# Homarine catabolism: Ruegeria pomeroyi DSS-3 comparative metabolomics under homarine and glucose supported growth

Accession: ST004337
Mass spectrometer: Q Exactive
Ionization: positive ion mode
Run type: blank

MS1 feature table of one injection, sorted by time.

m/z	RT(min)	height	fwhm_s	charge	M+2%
124.0871	7.07	1.3e5	4	-	-
136.0870	7.07	9.8e4	3	-	-
126.0664	7.07	9.1e4	4	-	-
114.0665	7.07	8.9e4	21	-	-
151.0978	7.07	8.4e4	3	-	-
125.0712	7.07	8.4e4	4	-	-
111.0920	7.07	6.7e4	5	-	-
85.0767	7.07	5.8e4	19	-	-
156.0769	7.07	5.8e4	5	-	-
126.1029	7.07	5.4e4	8	-	-
169.1085	7.07	5.3e4	6	-	-
123.0556	7.07	4.8e4	61	-	-
117.0662	7.07	4.8e4	5	-	-
128.0820	7.07	4.7e4	5	-	-
100.0510	7.07	4.5e4	6	-	-
152.0819	7.07	4.4e4	7	-	-
150.1027	7.07	3.6e4	7	-	-
87.0923	7.07	3.2e4	8	-	-
108.0565	7.07	3.2e4	9	-	-
111.0669	7.07	2.8e4	31	-	-
96.0561	7.07	2.7e4	12	-	-
115.0869	7.07	2.6e4	14	-	-
148.0869	7.07	2.5e4	8	-	-
233.1134	7.07	2.3e4	6	-	-
85.0403	7.07	2.0e4	24	-	-
159.0765	7.07	1.7e4	46	-	-
228.1232	7.07	1.6e4	52	-	-
155.0816	7.07	1.4e4	11	-	-
154.0444	7.09	1.9e4	53	-	-
189.0734	7.09	1.7e4	9	-	-
150.0915	7.09	1.5e4	11	-	-
285.0919	7.09	1.3e4	11	-	-
84.1265	7.10	1.2e5	9	-	-
195.1097	7.10	2.2e4	21	-	-
186.2217	7.10	2.1e4	21	-	-
297.1113	7.10	1.5e4	24	-	-
209.0688	7.10	1.4e4	41	-	-
151.0945	7.12	5.3e4	21	-	-
396.9160	7.12	4.8e4	14	-	-
166.0832	7.12	4.6e4	25	-	-
218.9364	7.12	2.8e4	14	-	-
278.2024	7.12	1.9e4	10	-	-
140.9592	7.12	1.6e4	36	-	-
139.0947	7.13	2.8e4	23	-	-
85.1181	7.13	2.4e4	15	-	-
179.0894	7.13	2.1e4	22	-	-
244.1181	7.13	2.0e4	17	-	-
131.1626	7.13	1.4e4	44	-	-
96.0813	7.15	2.4e4	66	-	-
86.0970	7.15	2.2e4	60	-	-
199.1806	7.15	1.6e4	29	-	-
84.0450	7.15	1.5e4	12	-	-
212.0759	7.17	1.1e5	19	-	-
120.0779	7.17	5.1e4	24	-	-
145.0721	7.17	3.5e4	17	-	-
92.0611	7.17	1.7e4	14	-	-
137.0821	7.18	6.4e4	12	-	-
268.1130	7.18	3.8e4	5	-	-
112.1125	7.18	3.8e4	61	-	-
185.1281	7.18	3.2e4	30	-	-
330.1633	7.18	2.4e4	7	-	-
274.1258	7.18	2.2e4	32	-	-
78.9564	7.18	2.1e4	48	-	-
224.1645	7.18	2.0e4	60	-	-
280.1655	7.18	1.9e4	8	-	-
242.1580	7.18	1.8e4	7	-	-
275.1753	7.18	1.8e4	8	-	-
119.0834	7.18	1.8e4	10	-	-
227.2008	7.18	1.6e4	6	-	-
133.0840	7.18	1.6e4	18	-	-
185.0646	7.20	9.0e4	15	-	-
212.0546	7.20	4.2e4	16	-	-
355.3681	7.20	2.4e4	10	-	-
148.0726	7.20	2.0e4	21	-	-
115.0951	7.20	1.6e4	60	-	-
119.0717	7.21	7.3e4	21	-	-
147.0805	7.21	4.1e4	94	-	-
162.0762	7.21	3.3e4	20	-	-
150.0268	7.21	3.2e4	66	-	-
69.1335	7.21	2.6e4	12	-	-
155.0540	7.21	2.4e4	7	-	-
158.0813	7.21	2.2e4	20	-	-
226.2107	7.21	2.0e4	30	-	-
416.8613	7.21	1.9e4	25	-	-
146.0812	7.21	1.8e4	27	-	-
102.0344	7.21	1.8e4	8	-	-
245.0785	7.21	1.8e4	42	-	-
297.1921	7.21	1.7e4	7	-	-
176.1268	7.21	1.5e4	7	-	-
118.0518	7.23	1.0e5	5	-	-
120.0799	7.23	4.1e4	6	-	-
180.0958	7.23	2.6e4	25	-	-
326.1183	7.23	2.4e4	16	-	-
552.8709	7.23	2.3e4	9	-	-
227.2982	7.23	2.2e4	23	-	-
210.0593	7.23	1.9e4	20	-	-
154.0806	7.24	3.0e4	7	-	-
478.8652	7.24	3.0e4	9	-	-
154.0863	7.24	2.8e4	21	-	-
266.0998	7.24	1.9e4	25	-	-
85.3363	7.26	3.5e4	9	-	-
80.9485	7.26	2.7e4	45	-	-
247.1653	7.26	2.2e4	7	-	-
144.1020	7.26	1.9e4	24	-	-
84.9300	7.27	3.7e4	16	-	-
143.1854	7.27	3.2e4	12	-	-
152.0707	7.27	2.4e4	29	-	-
60.0674	7.27	2.3e4	9	-	-
187.1443	7.27	2.0e4	60	-	-
160.0970	7.27	1.9e4	61	-	-
126.1590	7.29	9.8e4	15	-	-
319.0545	7.29	2.2e4	27	-	-
258.2791	7.29	2.0e4	13	-	-
76.0764	7.30	3.6e4	43	-	-
87.0640	7.30	1.9e4	34	-	-
60.0582	7.32	1.2e5	33	-	-
352.1453	7.32	4.9e4	25	-	-
176.0779	7.32	3.5e4	13	-	-
188.0319	7.32	3.4e4	32	-	-
154.0444	7.32	2.8e4	10	-	-
405.1992	7.32	2.4e4	8	-	-
130.0613	7.32	2.2e4	42	-	-
65.1099	7.32	2.0e4	8	-	-
422.4665	7.32	1.8e4	8	-	-
126.0915	7.32	1.8e4	6	-	-
104.0374	7.34	3.4e4	49	-	-
144.9275	7.34	3.0e4	24	-	-
213.0937	7.34	2.5e4	18	-	-
128.9537	7.35	8.3e4	83	-	-
85.1184	7.35	5.0e4	11	-	-
356.8804	7.35	3.8e4	25	-	-
202.2113	7.35	3.1e4	14	-	-
85.0516	7.35	2.0e4	10	-	-
400.8875	7.37	7.6e4	70	-	-
93.0453	7.37	4.7e4	38	-	-
119.0714	7.37	4.2e4	5	-	-
454.3829	7.37	3.1e4	13	-	-
352.2593	7.37	3.1e4	23	-	-
250.1781	7.37	3.0e4	14	-	-
133.0636	7.37	2.7e4	34	-	-
211.1693	7.37	2.0e4	8	-	-
176.1396	7.38	5.6e4	36	-	-
222.1125	7.38	4.0e4	42	-	-
109.1016	7.38	2.9e4	22	-	-
158.0751	7.40	9.5e4	14	-	-
180.0570	7.40	7.6e4	15	-	-
99.0252	7.40	6.8e4	13	-	-
99.0383	7.40	6.3e4	14	-	-
119.9917	7.40	6.0e4	7	-	-
265.1364	7.40	4.1e4	10	-	-
148.0346	7.40	2.1e4	7	-	-
112.0761	7.40	2.1e4	5	-	-
112.0509	7.41	1.1e5	22	-	-
279.1591	7.41	3.2e4	14	-	-
128.0708	7.41	2.1e4	6	-	-
116.7217	7.41	2.0e4	7	-	-
232.0924	7.43	7.6e4	13	-	-
158.1540	7.43	2.8e4	13	-	-
286.2484	7.43	2.6e4	9	-	-
64.0166	7.44	1.4e5	44	-	-
123.0406	7.44	4.1e4	8	-	-
227.2952	7.44	2.7e4	12	-	-
119.0701	7.46	3.7e4	13	-	-
170.1003	7.46	2.4e4	6	-	-
180.1020	7.46	2.0e4	5	-	-
179.1625	7.47	2.3e4	9	-	-
342.2024	7.47	2.1e4	14	-	-
105.0451	7.49	6.2e4	166	-	-
116.0454	7.49	5.6e4	14	-	-
216.0666	7.49	4.5e4	18	-	-
155.0043	7.49	4.3e4	16	-	-
97.0402	7.50	5.7e4	51	-	-
193.0949	7.50	5.3e4	76	-	-
155.0815	7.50	4.2e4	7	-	-
166.0499	7.50	3.7e4	26	-	-
142.1228	7.50	2.5e4	5	-	-
172.9767	7.52	1.2e5	15	-	-
235.0806	7.52	8.2e4	84	-	-
236.0728	7.52	6.7e4	18	-	-
172.0968	7.52	4.9e4	12	-	-
208.1699	7.52	4.2e4	15	-	-
396.3949	7.52	3.8e4	36	-	-
384.0640	7.52	3.7e4	7	-	-
228.0896	7.52	3.7e4	8	-	-
274.1098	7.52	3.6e4	11	-	-
109.0764	7.52	3.5e4	6	-	-
106.0753	7.52	3.4e4	9	-	-
60.0675	7.52	2.9e4	16	-	-
85.0515	7.52	2.9e4	9	-	-
102.0343	7.52	2.8e4	7	-	-
115.0506	7.52	2.5e4	9	-	-
231.0546	7.54	1.1e5	10	-	-
90.0457	7.54	7.2e4	12	-	-
128.0708	7.54	3.6e4	10	-	-
110.0603	7.54	2.0e4	8	-	-
132.1020	7.55	9.3e4	17	-	-
80.0502	7.55	7.8e4	20	-	-
174.1256	7.55	4.2e4	12	-	-
113.0461	7.55	3.8e4	26	-	-
86.0970	7.55	3.6e4	19	-	-
